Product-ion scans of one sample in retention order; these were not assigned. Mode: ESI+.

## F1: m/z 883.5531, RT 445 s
883.5531 ... 100 | 827.4834 ... 2 | 881.5300 ... 2 | 181.0843 ... 1 | 828.4991 ... 1 | 237.1103 ... 1 | 329.1537 ... 1 | 459.2343 ... 1 | 327.1414 ... 1 | 253.1049 ... 1 | 223.0948 ... 1 | 255.1240 ... 1 | 497.2381 ... 1 | 197.0768 ... 1

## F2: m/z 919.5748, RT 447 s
919.5751 ... 100 | 863.5114 ... 2 | 864.5145 ... 1 | 916.6052 ... 1 | 601.4808 ... 1 | 341.1597 ... 1

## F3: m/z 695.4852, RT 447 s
695.4857 ... 100 | 593.4169 ... 23 | 594.4267 ... 10 | 369.2399 ... 6 | 413.2301 ... 5 | 123.0427 ... 4 | 693.4709 ... 3 | 311.1579 ... 3 | 137.0571 ... 3 | 237.1102 ... 2 | 195.0995 ... 2 | 209.0788 ... 2 | 197.0797 ... 2 | 595.4263 ... 2

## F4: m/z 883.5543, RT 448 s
883.5535 ... 100 | 254.0820 ... 7 | 601.4830 ... 3 | 827.4913 ... 3 | 881.5327 ... 3 | 329.1617 ... 2 | 309.1668 ... 2 | 307.1504 ... 1 | 255.1227 ... 1 | 123.0414 ... 1 | 305.1400 ... 1 | 293.1705 ... 1 | 483.2583 ... 1 | 602.4858 ... 1

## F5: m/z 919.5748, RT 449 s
919.5741 ... 100 | 863.5117 ... 2 | 864.5146 ... 1 | 916.6064 ... 1 | 917.6140 ... 1 | 341.1582 ... 1 | 601.4816 ... 1

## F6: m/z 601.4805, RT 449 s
601.4814 ... 100 | 321.2412 ... 19 | 599.4686 ... 19 | 319.2270 ... 17 | 306.2793 ... 11 | 329.1567 ... 6 | 123.0417 ... 5 | 181.0836 ... 5 | 209.0800 ... 5 | 322.2425 ... 4 | 197.0792 ... 4 | 255.1240 ... 4 | 195.1000 ... 4 | 237.1112 ... 4

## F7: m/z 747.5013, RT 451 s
747.5015 ... 100 | 745.4847 ... 12 | 688.5095 ... 5 | 691.4376 ... 4 | 689.5120 ... 2 | 123.0419 ... 2 | 387.1987 ... 2 | 692.4469 ... 1 | 385.1826 ... 1 | 183.0647 ... 1 | 329.1582 ... 1 | 636.4020 ... 1 | 666.5317 ... 1 | 255.1196 ... 1

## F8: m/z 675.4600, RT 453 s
395.2203 ... 100 | 675.4599 ... 46 | 396.2238 ... 25 | 293.1519 ... 22 | 294.1554 ... 5 | 397.2263 ... 4

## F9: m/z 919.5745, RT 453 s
919.5743 ... 100 | 916.6140 ... 10 | 675.4621 ... 8 | 395.2196 ... 7 | 917.6190 ... 6 | 856.5979 ... 3 | 209.0777 ... 3 | 915.5860 ... 3 | 676.4603 ... 2 | 137.0565 ... 2 | 857.5950 ... 2 | 269.1386 ... 2 | 863.4998 ... 2 | 253.1098 ... 2

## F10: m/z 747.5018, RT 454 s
747.5024 ... 100 | 745.4929 ... 8 | 691.4421 ... 4 | 209.0793 ... 2 | 693.4507 ... 2 | 123.0423 ... 2 | 195.1006 ... 2 | 387.1986 ... 2 | 744.5544 ... 2 | 395.2137 ... 1 | 251.0955 ... 1 | 676.4643 ... 1 | 385.1823 ... 1 | 183.0628 ... 1

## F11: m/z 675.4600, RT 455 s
395.2202 ... 100 | 675.4601 ... 37 | 293.1521 ... 28 | 396.2233 ... 27 | 397.2299 ... 6 | 294.1557 ... 5

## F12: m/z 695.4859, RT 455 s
695.4860 ... 100 | 593.4176 ... 21 | 413.2307 ... 8 | 594.4218 ... 8 | 311.1624 ... 5 | 414.2331 ... 2 | 633.4820 ... 2 | 595.4258 ... 1 | 313.1756 ... 1 | 312.1646 ... 1 | 415.2465 ... 1 | 351.2293 ... 1 | 634.4878 ... 1

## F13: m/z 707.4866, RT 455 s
707.4861 ... 100 | 605.4183 ... 34 | 606.4211 ... 14 | 427.2475 ... 4 | 607.4250 ... 3 | 325.1785 ... 2

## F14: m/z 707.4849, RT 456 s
707.4855 ... 100 | 605.4183 ... 39 | 606.4194 ... 15 | 427.2462 ... 4 | 123.0410 ... 4 | 325.1769 ... 4 | 607.4220 ... 3 | 329.1575 ... 3 | 255.1187 ... 3 | 197.0768 ... 2 | 705.4711 ... 2 | 137.0592 ... 2 | 381.1876 ... 2 | 705.3700 ... 2

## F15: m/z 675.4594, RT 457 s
395.2195 ... 100 | 675.4591 ... 45 | 396.2234 ... 28 | 293.1525 ... 27 | 397.2296 ... 8 | 209.0771 ... 5 | 313.1631 ... 5 | 255.1205 ... 4 | 181.0837 ... 4 | 294.1552 ... 4 | 137.0579 ... 4 | 195.0985 ... 4 | 123.0413 ... 4 | 385.1876 ... 4

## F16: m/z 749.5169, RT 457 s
749.5164 ... 100 | 747.5007 ... 47 | 251.0919 ... 11 | 687.4791 ... 3 | 252.0930 ... 3 | 269.1042 ... 3 | 693.4542 ... 3 | 688.4848 ... 2 | 123.0411 ... 2 | 205.0883 ... 2 | 575.3547 ... 2 | 255.1211 ... 2 | 197.0777 ... 2 | 233.0776 ... 2

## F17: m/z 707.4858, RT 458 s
707.4858 ... 100 | 605.4179 ... 23 | 606.4209 ... 11 | 427.2468 ... 10 | 325.1780 ... 10 | 428.2498 ... 3 | 607.4230 ... 2 | 326.1808 ... 2 | 409.2363 ... 1 | 255.1198 ... 1 | 123.0431 ... 1 | 137.0599 ... 1

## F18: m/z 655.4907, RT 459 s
655.4901 ... 100 | 375.2509 ... 32 | 319.2254 ... 14 | 376.2565 ... 8 | 181.0837 ... 5 | 123.0421 ... 5 | 329.1590 ... 4 | 223.0962 ... 3 | 320.2312 ... 3 | 137.0573 ... 3 | 237.1120 ... 3 | 179.0679 ... 2 | 311.1472 ... 2 | 197.0778 ... 2

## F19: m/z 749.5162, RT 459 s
749.5166 ... 100 | 747.5025 ... 41 | 251.0917 ... 12 | 269.1033 ... 6 | 687.4809 ... 5 | 123.0424 ... 3 | 693.4531 ... 3 | 339.2915 ... 3 | 575.3568 ... 3 | 205.0857 ... 2 | 688.5067 ... 2 | 746.5472 ... 2 | 255.1210 ... 2 | 223.0973 ... 2

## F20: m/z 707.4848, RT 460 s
707.4851 ... 100 | 605.4177 ... 28 | 325.1780 ... 13 | 427.2456 ... 12 | 606.4200 ... 11 | 428.2482 ... 3 | 326.1810 ... 2 | 607.4255 ... 2 | 409.2354 ... 2 | 125.0205 ... 1 | 123.0423 ... 1 | 181.0843 ... 1

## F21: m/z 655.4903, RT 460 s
655.4915 ... 100 | 375.2522 ... 21 | 319.2233 ... 14 | 376.2551 ... 6 | 123.0426 ... 4 | 209.0778 ... 4 | 337.2759 ... 4 | 237.1101 ... 3 | 137.0571 ... 3 | 295.1526 ... 3 | 195.0999 ... 3 | 181.0820 ... 2 | 255.1201 ... 2 | 197.0781 ... 2

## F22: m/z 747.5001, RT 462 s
747.5009 ... 100 | 269.1032 ... 32 | 744.5391 ... 23 | 687.4801 ... 18 | 251.0926 ... 17 | 745.5434 ... 13 | 233.0805 ... 8 | 575.3552 ... 8 | 688.4841 ... 8 | 223.0947 ... 6 | 255.1211 ... 5 | 123.0409 ... 5 | 181.0840 ... 4 | 209.0792 ... 4

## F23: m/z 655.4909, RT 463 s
655.4907 ... 100 | 375.2538 ... 20 | 317.2092 ... 17 | 329.1591 ... 9 | 373.2352 ... 8 | 123.0404 ... 8 | 181.0859 ... 7 | 295.1516 ... 6 | 341.1592 ... 5 | 223.0952 ... 5 | 313.1624 ... 5 | 209.0768 ... 5 | 237.1105 ... 4 | 137.0579 ... 4

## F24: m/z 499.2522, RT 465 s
123.0422 ... 100 | 209.0790 ... 61 | 255.1227 ... 59 | 181.0862 ... 57 | 237.1109 ... 52 | 197.0804 ... 48 | 223.0947 ... 41 | 195.1022 ... 40 | 295.1534 ... 39 | 179.1048 ... 36 | 267.1244 ... 31 | 193.0841 ... 30 | 253.1082 ... 28 | 253.1416 ... 25

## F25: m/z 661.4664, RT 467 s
661.4668 ... 100 | 225.0772 ... 28 | 601.4455 ... 15 | 658.5029 ... 12 | 489.3196 ... 10 | 549.3417 ... 9 | 659.5121 ... 9 | 207.0669 ... 5 | 602.4480 ... 5 | 377.1939 ... 5 | 226.0807 ... 4 | 179.0698 ... 4 | 329.1634 ... 3 | 123.0427 ... 3

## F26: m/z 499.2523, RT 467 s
123.0427 ... 100 | 237.1104 ... 73 | 181.0845 ... 70 | 255.1221 ... 57 | 195.0989 ... 49 | 137.0583 ... 35 | 179.0663 ... 35 | 183.0619 ... 34 | 235.1310 ... 33 | 193.0843 ... 32 | 309.1675 ... 29 | 197.0810 ... 29 | 295.1567 ... 26 | 223.0945 ... 25

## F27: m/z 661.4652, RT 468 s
661.4645 ... 100 | 225.0760 ... 36 | 601.4445 ... 25 | 658.5029 ... 24 | 489.3175 ... 15 | 659.5062 ... 14 | 549.3395 ... 10 | 207.0652 ... 8 | 602.4476 ... 8 | 123.0430 ... 6 | 197.0797 ... 6 | 546.3802 ... 5 | 377.1912 ... 5 | 226.0798 ... 5

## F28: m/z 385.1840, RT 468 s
255.1194 ... 100 | 123.0426 ... 67 | 183.0623 ... 48 | 121.0616 ... 29 | 181.0838 ... 21 | 385.1854 ... 16 | 223.0971 ... 15 | 195.0999 ... 14 | 139.0741 ... 13 | 177.0891 ... 12 | 165.0505 ... 11 | 197.0768 ... 11 | 239.0893 ... 11 | 179.0683 ... 10

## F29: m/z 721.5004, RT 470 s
721.5010 ... 100 | 619.4330 ... 20 | 339.1938 ... 12 | 620.4351 ... 10 | 441.2613 ... 9 | 442.2661 ... 3 | 123.0416 ... 3 | 340.1980 ... 2 | 255.1220 ... 2 | 621.4316 ... 2 | 209.0785 ... 2 | 329.1555 ... 2 | 423.2464 ... 2 | 137.0576 ... 1

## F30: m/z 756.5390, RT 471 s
756.5374 ... 100 | 696.5167 ... 13 | 320.1514 ... 11 | 644.4130 ... 8 | 267.1198 ... 7 | 181.0826 ... 6 | 697.5160 ... 6 | 123.0425 ... 6 | 237.1104 ... 6 | 209.0764 ... 6 | 645.4138 ... 5 | 385.1845 ... 5 | 137.0593 ... 5 | 381.1823 ... 5

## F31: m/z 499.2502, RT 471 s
123.0428 ... 100 | 181.0837 ... 92 | 137.0577 ... 66 | 237.1110 ... 60 | 255.1204 ... 52 | 195.0991 ... 52 | 295.1506 ... 51 | 121.0640 ... 47 | 179.1038 ... 45 | 197.0791 ... 45 | 235.1294 ... 40 | 179.0686 ... 37 | 497.2385 ... 34 | 177.0874 ... 34

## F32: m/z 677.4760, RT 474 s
397.2362 ... 100 | 677.4753 ... 74 | 395.2202 ... 37 | 398.2396 ... 25 | 295.1683 ... 22 | 396.2239 ... 10 | 293.1519 ... 7 | 575.4103 ... 6 | 296.1713 ... 5 | 399.2424 ... 3

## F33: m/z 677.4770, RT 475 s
395.2212 ... 100 | 677.4772 ... 56 | 397.2359 ... 34 | 396.2245 ... 27 | 293.1527 ... 25 | 398.2401 ... 9 | 295.1676 ... 8 | 294.1562 ... 4 | 575.4089 ... 4

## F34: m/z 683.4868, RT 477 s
683.4869 ... 100 | 581.4199 ... 49 | 397.2272 ... 18 | 582.4235 ... 18 | 680.4853 ... 15 | 396.2237 ... 15 | 398.2314 ... 9 | 294.1580 ... 5 | 427.2433 ... 5 | 583.4245 ... 4 | 295.1559 ... 4 | 325.1782 ... 4 | 681.4886 ... 4 | 395.2230 ... 3

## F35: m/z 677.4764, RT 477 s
395.2208 ... 100 | 677.4769 ... 39 | 293.1525 ... 26 | 396.2241 ... 25 | 397.2321 ... 7 | 294.1558 ... 4

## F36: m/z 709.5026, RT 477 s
709.5024 ... 100 | 607.4345 ... 35 | 608.4385 ... 13 | 609.4402 ... 3 | 427.2457 ... 2 | 325.1794 ... 1

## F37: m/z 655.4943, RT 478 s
185.1340 ... 100 | 159.1168 ... 90 | 181.0854 ... 41 | 321.2404 ... 31 | 123.0421 ... 30 | 237.1092 ... 28 | 341.1581 ... 28 | 295.1532 ... 27 | 211.1484 ... 26 | 209.0797 ... 25 | 235.1484 ... 25 | 253.1591 ... 24 | 329.1571 ... 24 | 186.1360 ... 22

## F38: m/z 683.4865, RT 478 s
683.4890 ... 100 | 581.4192 ... 48 | 123.0421 ... 41 | 253.1597 ... 35 | 255.1219 ... 35 | 195.1014 ... 27 | 137.0577 ... 27 | 381.1910 ... 27 | 287.2031 ... 26 | 285.1852 ... 25 | 582.4189 ... 25 | 209.0798 ... 24 | 185.1324 ... 24 | 159.1185 ... 23

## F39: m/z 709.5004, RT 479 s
709.5005 ... 100 | 607.4327 ... 41 | 608.4355 ... 15 | 427.2434 ... 4 | 609.4370 ... 3 | 325.1761 ... 2 | 428.2449 ... 1

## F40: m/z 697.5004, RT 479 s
697.5006 ... 100 | 595.4327 ... 23 | 596.4376 ... 10 | 313.1783 ... 7 | 415.2442 ... 7 | 123.0421 ... 6 | 209.0803 ... 4 | 181.0835 ... 3 | 137.0572 ... 3 | 237.1115 ... 3 | 416.2443 ... 2 | 381.1839 ... 2 | 351.1765 ... 2 | 341.1557 ... 2

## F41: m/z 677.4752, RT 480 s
395.2204 ... 100 | 677.4767 ... 54 | 293.1508 ... 28 | 396.2234 ... 22 | 397.2330 ... 21 | 675.4753 ... 11 | 398.2358 ... 6 | 123.0421 ... 6 | 295.1644 ... 5 | 181.0816 ... 5 | 329.1583 ... 4 | 294.1531 ... 4 | 195.0983 ... 4 | 137.0570 ... 3

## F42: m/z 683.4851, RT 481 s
683.4848 ... 100 | 581.4169 ... 29 | 427.2458 ... 13 | 325.1782 ... 12 | 582.4203 ... 10 | 428.2484 ... 3 | 326.1815 ... 3 | 583.4210 ... 2 | 181.0837 ... 2 | 123.0424 ... 2 | 137.0581 ... 1 | 409.2329 ... 1 | 209.0766 ... 1 | 255.1196 ... 1

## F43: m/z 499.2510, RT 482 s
123.0418 ... 100 | 181.0841 ... 89 | 237.1107 ... 52 | 179.0680 ... 52 | 295.1556 ... 50 | 195.0984 ... 43 | 209.0767 ... 39 | 255.1205 ... 38 | 253.1061 ... 34 | 193.0843 ... 34 | 183.0622 ... 31 | 197.0770 ... 31 | 251.1267 ... 28 | 223.0922 ... 26

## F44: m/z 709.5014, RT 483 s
709.5014 ... 100 | 607.4333 ... 25 | 608.4370 ... 10 | 325.1779 ... 8 | 427.2462 ... 7 | 327.1933 ... 4 | 429.2611 ... 3 | 609.4396 ... 2 | 428.2511 ... 2 | 326.1818 ... 1 | 328.1962 ... 1 | 409.2368 ... 1 | 430.2626 ... 1

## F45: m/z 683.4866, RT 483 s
683.4861 ... 100 | 123.0412 ... 58 | 137.0575 ... 45 | 581.4147 ... 29 | 211.1487 ... 26 | 195.1000 ... 24 | 329.1597 ... 24 | 197.0800 ... 20 | 251.1238 ... 18 | 159.1169 ... 17 | 237.1105 ... 17 | 427.2436 ... 17 | 369.1921 ... 16 | 193.0809 ... 16

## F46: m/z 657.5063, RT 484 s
657.5061 ... 100 | 319.2242 ... 17 | 375.2510 ... 16 | 123.0430 ... 12 | 181.0833 ... 11 | 255.1199 ... 10 | 329.1580 ... 9 | 313.1602 ... 9 | 353.1584 ... 8 | 197.0799 ... 8 | 195.0966 ... 7 | 137.0574 ... 6 | 177.0887 ... 6 | 193.0822 ... 6

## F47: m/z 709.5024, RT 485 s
709.5016 ... 100 | 607.4341 ... 27 | 325.1782 ... 12 | 608.4374 ... 12 | 427.2474 ... 11 | 428.2505 ... 3 | 609.4415 ... 2 | 326.1796 ... 2 | 327.1903 ... 2 | 125.0218 ... 1 | 409.2375 ... 1 | 429.2598 ... 1 | 123.0425 ... 1 | 137.0573 ... 1

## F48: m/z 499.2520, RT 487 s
123.0416 ... 100 | 181.0849 ... 84 | 195.0999 ... 63 | 255.1224 ... 54 | 197.0784 ... 47 | 499.2551 ... 44 | 237.1116 ... 43 | 295.1508 ... 42 | 121.0628 ... 42 | 137.0578 ... 37 | 179.0671 ... 34 | 253.1076 ... 34 | 193.0836 ... 32 | 251.1249 ... 32

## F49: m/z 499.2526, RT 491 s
181.0851 ... 100 | 123.0424 ... 92 | 179.1058 ... 45 | 255.1223 ... 44 | 197.0803 ... 42 | 311.1510 ... 41 | 237.1108 ... 40 | 195.1004 ... 38 | 137.0587 ... 34 | 193.0854 ... 34 | 253.1048 ... 33 | 295.1566 ... 32 | 267.1208 ... 32 | 309.1679 ... 31

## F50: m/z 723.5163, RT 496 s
723.5168 ... 100 | 621.4479 ... 25 | 441.2601 ... 11 | 339.1931 ... 9 | 622.4511 ... 8 | 442.2635 ... 2 | 623.4583 ... 2 | 443.2733 ... 2 | 340.1972 ... 2 | 181.0833 ... 2 | 341.2057 ... 2 | 123.0426 ... 2 | 721.4979 ... 1 | 685.4329 ... 1

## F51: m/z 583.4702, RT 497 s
306.2799 ... 100 | 583.4734 ... 63 | 123.0426 ... 57 | 181.0824 ... 44 | 308.2947 ... 43 | 329.1588 ... 42 | 304.2634 ... 38 | 580.4453 ... 37 | 137.0576 ... 29 | 324.2911 ... 29 | 237.1087 ... 28 | 255.1205 ... 26 | 209.0791 ... 26 | 295.1544 ... 25

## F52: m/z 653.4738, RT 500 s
397.2349 ... 100 | 653.4741 ... 39 | 295.1663 ... 29 | 398.2386 ... 25 | 296.1706 ... 5 | 551.4069 ... 3

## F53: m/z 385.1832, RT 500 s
255.1222 ... 100 | 183.0627 ... 61 | 123.0418 ... 41 | 181.0845 ... 28 | 137.0567 ... 26 | 195.0984 ... 25 | 197.0768 ... 25 | 223.0944 ... 22 | 121.0614 ... 17 | 256.1245 ... 17 | 385.1827 ... 16 | 179.0690 ... 14 | 179.1039 ... 13 | 237.1087 ... 12

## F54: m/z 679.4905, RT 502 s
397.2355 ... 100 | 679.4903 ... 46 | 398.2391 ... 25 | 295.1674 ... 25 | 296.1715 ... 5 | 577.4215 ... 4 | 399.2420 ... 4

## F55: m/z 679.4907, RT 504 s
397.2357 ... 100 | 679.4916 ... 45 | 295.1677 ... 27 | 398.2394 ... 22 | 395.2208 ... 6 | 296.1716 ... 5 | 577.4212 ... 3

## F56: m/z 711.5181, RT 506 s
711.5181 ... 100 | 609.4507 ... 36 | 610.4530 ... 16 | 611.4549 ... 5 | 429.2632 ... 4 | 123.0420 ... 3 | 329.1582 ... 3 | 181.0844 ... 2 | 255.1216 ... 2 | 137.0576 ... 2 | 209.0814 ... 2 | 640.5035 ... 2 | 295.1534 ... 2 | 327.1924 ... 2

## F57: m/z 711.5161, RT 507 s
711.5153 ... 100 | 609.4489 ... 46 | 610.4510 ... 20 | 123.0423 ... 4 | 195.0990 ... 4 | 137.0561 ... 4 | 209.0777 ... 4 | 237.1080 ... 3 | 179.0677 ... 3 | 181.0835 ... 3 | 177.0884 ... 3 | 295.1521 ... 3 | 611.4547 ... 3 | 327.1921 ... 3

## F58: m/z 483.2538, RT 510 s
123.0422 ... 100 | 181.0848 ... 60 | 237.1103 ... 55 | 179.0670 ... 50 | 235.1300 ... 42 | 209.0785 ... 42 | 137.0573 ... 41 | 122.0956 ... 41 | 195.0974 ... 39 | 481.2709 ... 38 | 163.0730 ... 37 | 221.1157 ... 34 | 295.1501 ... 34 | 183.0657 ... 32

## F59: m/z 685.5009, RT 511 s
685.5033 ... 100 | 583.4318 ... 39 | 327.1921 ... 13 | 123.0416 ... 12 | 584.4332 ... 11 | 329.1590 ... 10 | 181.0835 ... 9 | 429.2599 ... 8 | 255.1231 ... 8 | 209.0784 ... 8 | 137.0567 ... 7 | 369.1907 ... 7 | 381.1856 ... 7 | 197.0771 ... 7

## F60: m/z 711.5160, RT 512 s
711.5165 ... 100 | 609.4488 ... 28 | 327.1937 ... 11 | 610.4514 ... 10 | 429.2613 ... 9 | 611.4581 ... 2 | 328.1975 ... 2 | 430.2670 ... 2 | 123.0404 ... 2 | 209.0790 ... 2 | 237.1113 ... 1 | 181.0838 ... 1 | 221.1169 ... 1 | 137.0573 ... 1

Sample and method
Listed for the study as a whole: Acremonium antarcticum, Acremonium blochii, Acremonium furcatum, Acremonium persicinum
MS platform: impact HD
Study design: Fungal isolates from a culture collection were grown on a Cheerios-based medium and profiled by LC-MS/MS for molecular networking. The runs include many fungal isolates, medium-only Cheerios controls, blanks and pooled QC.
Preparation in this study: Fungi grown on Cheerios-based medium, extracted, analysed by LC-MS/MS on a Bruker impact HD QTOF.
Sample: method: LC-MS/MS, Bruker impact HD; medium: Cheerios-based medium
Project: Metabolomic fungi samples grown on a Cheerios-based medium
